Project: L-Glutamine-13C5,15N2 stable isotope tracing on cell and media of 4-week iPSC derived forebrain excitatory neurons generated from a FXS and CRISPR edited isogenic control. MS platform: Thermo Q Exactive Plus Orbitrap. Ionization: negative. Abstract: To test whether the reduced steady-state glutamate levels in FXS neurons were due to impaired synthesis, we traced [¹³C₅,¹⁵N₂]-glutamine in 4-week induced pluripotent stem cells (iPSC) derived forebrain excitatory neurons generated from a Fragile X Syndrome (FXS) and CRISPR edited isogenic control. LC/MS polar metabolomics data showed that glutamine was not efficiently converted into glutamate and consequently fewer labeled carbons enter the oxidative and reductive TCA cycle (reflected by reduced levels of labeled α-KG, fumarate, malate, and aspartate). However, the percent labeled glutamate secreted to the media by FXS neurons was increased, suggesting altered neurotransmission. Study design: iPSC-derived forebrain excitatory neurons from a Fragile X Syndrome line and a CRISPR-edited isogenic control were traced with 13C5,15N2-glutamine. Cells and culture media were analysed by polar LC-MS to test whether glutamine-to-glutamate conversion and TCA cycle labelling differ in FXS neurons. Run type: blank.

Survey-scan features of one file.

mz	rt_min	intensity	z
269.943	10.61	1.0e5	-
138.986	10.61	1.0e5	-
366.927	10.63	2.5e5	1
208.937	10.66	1.3e5	-
390.982	10.66	2.8e5	1
389.985	10.68	9.8e4	-
118.941	10.71	5.1e5	-
209.030	10.71	5.0e5	-
87.007	10.71	2.5e5	-
96.953	10.71	9.8e4	-
79.956	10.71	8.3e4	-
260.873	10.71	7.0e4	-
358.841	10.73	6.6e4	-
576.759	10.73	5.8e4	-
93.033	10.76	4.1e5	-
83.024	10.76	3.0e5	-
176.916	10.76	2.0e5	-
195.926	10.76	1.5e5	-
232.883	10.76	1.0e5	-
330.842	10.76	8.3e4	-
123.901	10.76	7.4e4	-
254.894	10.76	8.3e4	-
113.023	10.78	4.2e5	-
97.958	10.78	3.1e5	-
236.883	10.78	1.3e5	-
434.814	10.78	1.0e5	1
314.877	10.78	8.0e4	-
138.019	10.78	7.7e4	-
336.847	10.78	6.6e4	1
336.859	10.78	4.3e5	-
314.865	10.78	1.7e5	1
456.809	10.80	1.8e5	-
218.905	10.80	1.7e5	-
176.932	10.80	1.3e5	-
175.936	10.80	9.6e4	-
218.944	10.80	6.6e4	-
141.018	10.80	6.1e4	-
338.854	10.81	5.9e4	-
107.035	10.83	2.9e5	-
91.021	10.83	2.9e5	-
238.879	10.83	7.4e4	1
238.891	10.83	1.4e5	-
207.014	10.85	3.4e5	-
136.939	10.85	1.2e5	-
260.873	10.85	8.5e4	-
390.982	10.88	2.7e5	1
270.926	10.88	1.7e5	-
173.008	10.88	1.2e5	-
348.903	10.88	1.2e5	-
253.914	10.88	9.1e4	1
254.911	10.88	7.1e4	-
330.892	10.88	7.1e4	-
427.100	10.88	7.1e4	1
405.119	10.88	6.4e4	1
389.986	10.88	6.2e4	-
136.050	10.90	3.8e5	-
311.169	10.90	2.6e5	1
74.992	10.90	1.8e5	-
158.934	10.90	1.5e5	-
339.200	10.90	1.0e5	1
135.011	10.90	6.8e4	-
224.906	10.90	6.4e4	-
136.990	10.90	6.3e4	-
139.006	10.90	6.0e4	-
325.185	10.90	2.5e5	1
406.903	10.90	1.2e5	1
297.153	10.90	9.5e4	1
170.996	10.92	2.1e5	-
265.148	10.92	1.2e5	1
208.934	10.92	9.8e4	-
194.905	10.92	7.6e4	-
103.998	10.92	6.2e4	-
217.119	10.95	1.2e5	-
212.094	11.00	1.3e5	-
199.062	11.00	1.1e5	-
132.019	11.00	1.0e5	-
118.003	11.00	8.7e4	-
240.089	11.00	8.6e4	-
316.115	11.00	7.9e4	-
427.136	11.00	7.0e4	-
269.116	11.00	6.0e4	-
239.101	11.02	1.8e5	-
116.024	11.05	2.5e5	-
243.100	11.05	1.2e5	-
226.073	11.05	1.0e5	-
241.084	11.05	9.9e4	-
230.105	11.05	9.8e4	1
79.029	11.05	8.1e4	-
94.040	11.05	8.0e4	-
170.046	11.05	7.2e4	-
223.074	11.05	6.3e4	-
198.954	11.05	6.2e4	-
252.100	11.05	6.1e4	-
106.048	11.05	6.1e4	-
257.116	11.05	5.9e4	-
106.036	11.05	5.8e4	-
172.062	11.07	3.3e5	-
119.024	11.07	3.2e5	-
198.078	11.07	2.6e5	-
216.089	11.07	2.3e5	-
190.073	11.07	2.3e5	-
150.030	11.07	2.3e5	-
201.078	11.07	2.2e5	-
120.019	11.07	2.0e5	-
174.066	11.07	1.9e5	-
188.057	11.07	1.8e5	-
114.018	11.07	1.8e5	-
213.089	11.07	1.8e5	-
140.045	11.07	1.7e5	-
183.067	11.07	1.6e5	-
156.056	11.07	1.6e5	-
210.078	11.07	1.6e5	-
133.059	11.07	1.5e5	-
205.073	11.07	1.5e5	-
161.082	11.07	1.5e5	-
200.057	11.07	1.5e5	-
200.094	11.07	1.4e5	-
108.038	11.07	1.4e5	-
89.013	11.07	1.4e5	-
94.003	11.07	1.4e5	-
174.078	11.07	1.3e5	-
191.093	11.07	1.3e5	-
135.019	11.07	1.3e5	-
164.082	11.07	1.3e5	-
162.078	11.07	1.3e5	-
158.035	11.07	1.2e5	-
146.054	11.07	1.2e5	-
165.077	11.07	1.2e5	-
137.046	11.07	1.2e5	-
169.051	11.07	1.2e5	-
213.078	11.07	1.2e5	-
151.061	11.07	1.2e5	-
76.003	11.07	1.1e5	-
211.073	11.07	1.1e5	-
142.040	11.07	1.1e5	-
104.024	11.07	1.1e5	-
185.046	11.07	1.1e5	-
217.073	11.07	1.1e5	-
115.014	11.07	1.0e5	-
158.071	11.07	9.8e4	-
176.082	11.07	9.5e4	-
199.073	11.07	9.5e4	-
162.030	11.07	9.1e4	-
190.061	11.07	8.9e4	-
189.041	11.07	8.7e4	-
141.030	11.07	7.7e4	-
188.093	11.07	7.4e4	-
180.077	11.07	6.6e4	-
220.084	11.07	6.2e4	-
137.071	11.07	6.1e4	-
202.073	11.09	3.7e5	-
228.089	11.09	2.1e5	-
225.089	11.09	1.7e5	-
203.057	11.09	1.6e5	-
203.093	11.09	1.4e5	-
176.046	11.09	1.4e5	-
229.084	11.09	1.2e5	-
232.084	11.09	1.2e5	-
177.041	11.09	1.1e5	-
242.105	11.09	1.0e5	-
255.100	11.09	1.0e5	-
253.085	11.09	7.9e4	-
244.084	11.09	7.8e4	-
224.094	11.09	7.4e4	-
153.030	11.09	7.3e4	-
258.100	11.09	7.2e4	-
246.100	11.09	7.1e4	-
267.100	11.09	7.0e4	-
230.068	11.09	6.6e4	-
259.095	11.09	5.9e4	-
234.100	11.09	5.8e4	-
232.925	11.14	2.5e5	-
173.104	11.14	6.2e4	-
96.968	11.19	2.7e5	-
237.090	11.19	1.8e5	-
219.088	11.19	1.3e5	-
269.116	11.19	1.1e5	-
189.041	11.19	1.1e5	-
80.010	11.19	9.2e4	-
172.062	11.21	6.0e5	-
173.046	11.21	5.3e5	-
146.071	11.21	4.8e5	-
184.062	11.21	4.0e5	-
201.078	11.21	3.4e5	-
185.083	11.21	3.4e5	-
178.061	11.21	3.1e5	-
188.057	11.21	3.0e5	-
174.066	11.21	3.0e5	-
196.062	11.21	2.7e5	-
213.089	11.21	2.7e5	-
200.094	11.21	2.5e5	-
117.019	11.21	2.5e5	-
119.060	11.21	2.5e5	-
147.030	11.21	2.3e5	-
156.056	11.21	2.3e5	-
162.078	11.21	2.3e5	-
89.013	11.21	2.2e5	-
135.019	11.21	1.9e5	-
158.071	11.21	1.9e5	-
199.062	11.21	1.9e5	-
203.057	11.21	1.8e5	-
199.073	11.21	1.8e5	-
190.062	11.21	1.6e5	-
182.046	11.21	1.6e5	-
151.061	11.21	1.6e5	-
170.046	11.21	1.5e5	-
213.078	11.21	1.5e5	-
215.093	11.21	1.5e5	-
188.093	11.21	1.5e5	-
149.035	11.21	1.4e5	-
207.088	11.21	1.2e5	-
153.030	11.21	1.1e5	-
186.067	11.21	1.1e5	-
187.073	11.21	1.0e5	-
188.082	11.21	1.0e5	-
192.077	11.21	9.8e4	-
158.054	11.21	9.2e4	-
174.041	11.21	8.9e4	-
217.084	11.21	8.6e4	-
170.072	11.21	7.7e4	-
181.051	11.21	7.6e4	-
165.066	11.21	7.5e4	-
110.071	11.21	6.6e4	-
192.088	11.21	6.1e4	-
131.060	11.21	5.8e4	-
151.050	11.24	2.7e5	-
135.030	11.24	2.6e5	-
142.040	11.24	2.5e5	-
93.045	11.24	1.4e5	-
220.084	11.24	1.3e5	-
84.027	11.24	1.3e5	-
197.083	11.24	1.2e5	-
239.105	11.24	1.2e5	-
164.065	11.24	1.1e5	-
106.048	11.24	1.1e5	-
227.068	11.24	1.0e5	-
96.044	11.24	1.0e5	-
108.032	11.24	9.4e4	-
227.105	11.24	9.3e4	-
194.939	11.24	9.2e4	-
221.068	11.24	9.1e4	-
239.069	11.24	8.1e4	-
158.943	11.24	6.6e4	-
268.096	11.24	6.5e4	-
285.111	11.24	6.5e4	-
141.019	11.24	6.0e4	-
235.083	11.24	5.9e4	-
93.000	11.29	6.2e4	-
74.992	11.31	2.1e5	-
180.957	11.31	1.9e5	-
188.939	11.34	7.8e4	-
139.974	11.34	6.4e4	-
149.046	11.36	5.8e5	-
202.073	11.36	5.4e5	-
119.024	11.36	5.3e5	-
144.056	11.36	5.1e5	-
99.019	11.36	5.0e5	-
177.077	11.36	4.9e5	-
116.024	11.36	4.9e5	-
198.078	11.36	4.8e5	-
137.035	11.36	4.7e5	-
125.034	11.36	4.7e5	-
216.089	11.36	4.6e5	-
138.066	11.36	4.6e5	-
190.073	11.36	4.4e5	-
173.082	11.36	4.3e5	-
86.023	11.36	4.1e5	-
111.055	11.36	4.0e5	-
111.019	11.36	4.0e5	-
97.039	11.36	3.8e5	-
164.046	11.36	3.8e5	-
214.073	11.36	3.7e5	-
210.078	11.36	3.5e5	-
120.019	11.36	3.4e5	-
191.057	11.36	3.4e5	-
152.046	11.36	3.4e5	-
158.046	11.36	3.3e5	-
117.019	11.36	3.3e5	-
166.061	11.36	3.2e5	-
123.019	11.36	3.2e5	-
134.071	11.36	3.1e5	-
150.030	11.36	3.0e5	-
108.055	11.36	3.0e5	-
139.050	11.36	3.0e5	-
161.082	11.36	2.9e5	-
204.089	11.36	2.8e5	-
135.030	11.36	2.8e5	-
183.067	11.36	2.8e5	-
200.057	11.36	2.7e5	-
205.073	11.36	2.7e5	-
147.030	11.36	2.7e5	-
113.034	11.36	2.6e5	-
138.030	11.36	2.6e5	-
96.055	11.36	2.6e5	-
212.094	11.36	2.6e5	-
94.003	11.36	2.6e5	-
96.008	11.36	2.5e5	-
114.018	11.36	2.4e5	-
164.082	11.36	2.4e5	-
203.093	11.36	2.4e5	-
140.045	11.36	2.3e5	-
193.072	11.36	2.3e5	-
160.062	11.36	2.3e5	-
191.093	11.36	2.3e5	-
165.077	11.36	2.2e5	-
127.050	11.36	2.2e5	-
169.051	11.36	2.1e5	-
135.067	11.36	2.1e5	-
177.041	11.36	2.1e5	-
211.073	11.36	2.1e5	-
98.035	11.36	2.0e5	-
172.051	11.36	2.0e5	-
159.030	11.36	2.0e5	-
176.046	11.36	2.0e5	-
155.035	11.36	1.9e5	-
176.057	11.36	1.9e5	-
180.077	11.36	1.9e5	-
176.082	11.36	1.9e5	-
185.046	11.36	1.9e5	-
137.046	11.36	1.8e5	-
232.084	11.36	1.7e5	-
76.003	11.36	1.6e5	-
104.024	11.36	1.6e5	-
78.958	11.36	1.5e5	-
218.068	11.36	1.5e5	-
115.029	11.36	1.5e5	-
79.029	11.36	1.4e5	-
141.066	11.36	1.4e5	-
117.045	11.36	1.4e5	-
162.030	11.36	1.4e5	-
123.030	11.36	1.4e5	-
94.040	11.36	1.3e5	-
84.019	11.36	1.3e5	-
76.987	11.36	1.2e5	-
201.089	11.36	1.2e5	-
97.003	11.36	1.2e5	-
220.084	11.36	1.2e5	-
115.014	11.36	1.1e5	-
181.051	11.36	1.1e5	-
182.056	11.36	1.1e5	-
174.041	11.36	1.1e5	-
126.030	11.36	1.1e5	-
206.068	11.36	1.1e5	-
144.019	11.36	1.0e5	-
100.003	11.36	1.0e5	-
72.008	11.36	1.0e5	-
141.029	11.36	1.0e5	-
153.066	11.36	9.9e4	-
187.073	11.36	9.9e4	-
137.071	11.36	9.7e4	-
258.100	11.36	9.5e4	-
168.077	11.36	9.3e4	-
96.044	11.36	9.3e4	-
149.071	11.36	9.1e4	-
72.992	11.36	8.8e4	-
167.057	11.36	8.7e4	-
125.071	11.36	8.3e4	-
222.078	11.36	8.1e4	-
197.057	11.36	8.0e4	-
176.065	11.36	8.0e4	-
195.051	11.36	7.9e4	-
252.089	11.36	7.7e4	-
117.074	11.36	7.6e4	-
128.071	11.36	7.3e4	-
155.946	11.36	7.0e4	-
167.045	11.36	6.9e4	-
179.093	11.36	6.4e4	-
127.014	11.36	6.2e4	-
140.034	11.36	6.0e4	-
256.095	11.36	6.0e4	-
73.016	11.36	5.9e4	-
278.116	11.36	5.9e4	-
212.057	11.38	1.4e5	-
149.082	11.38	8.8e4	-
93.033	11.41	4.2e5	-
162.959	11.41	3.4e5	-
129.055	11.41	3.1e5	-
228.932	11.41	1.8e5	-
155.045	11.41	1.1e5	-
126.019	11.41	8.1e4	-
152.082	11.41	6.7e4	-
101.034	11.41	6.0e4	-
146.035	11.43	5.7e5	-
228.089	11.43	3.4e5	1
128.034	11.43	3.1e5	-
174.078	11.43	2.9e5	-
225.089	11.43	2.5e5	-
158.035	11.43	2.4e5	-
230.104	11.43	2.2e5	-
243.100	11.43	2.1e5	-
147.055	11.43	2.1e5	-
255.100	11.43	2.0e5	-
241.084	11.43	1.8e5	-
217.073	11.43	1.8e5	-
229.084	11.43	1.7e5	-
240.089	11.43	1.6e5	-
226.073	11.43	1.6e5	-
242.105	11.43	1.6e5	-
146.046	11.43	1.5e5	-
218.104	11.43	1.4e5	-
